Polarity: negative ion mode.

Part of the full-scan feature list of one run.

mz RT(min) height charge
102.948 0.63 2.7e1 -
116.929 0.63 2.3e1 -
174.873 0.64 8.1e0 -
152.902 0.65 6.1e0 -
162.985 0.66 1.4e1 -
118.990 0.66 7.7e0 -
118.964 0.70 1.6e1 -
275.960 0.71 5.1e1 -
116.986 0.71 4.9e1 -
420.892 0.71 3.0e1 -
102.970 0.71 1.9e1 -
306.923 0.71 8.1e0 -
745.855 0.72 6.9e1 -
615.898 0.72 6.4e1 -
115.988 0.72 5.9e1 -
146.959 0.72 5.4e1 -
634.855 0.72 4.7e1 -
389.884 0.72 4.0e1 -
844.845 0.72 3.5e1 -
543.852 0.72 3.1e1 -
784.803 0.72 1.0e1 -
874.813 0.73 4.3e1 -
650.842 0.73 3.2e1 -
1458.394 0.78 4.9e1 -
1120.526 0.79 6.5e1 -
1206.497 0.79 6.2e1 -
1214.460 0.79 4.5e1 -
1602.336 0.79 5.8e1 -
1256.474 0.79 5.0e1 -
1542.359 0.79 4.9e1 -
1503.372 0.80 2.9e1 -
355.085 0.85 5.2e1 -
152.995 0.85 5.3e1 -
102.054 0.86 6.5e1 -
517.146 0.86 3.2e1 -
124.983 0.87 2.7e1 -
165.040 0.88 6.0e1 -
703.952 0.88 5.4e1 -
131.085 0.88 2.1e1 -
107.994 0.89 4.8e1 -
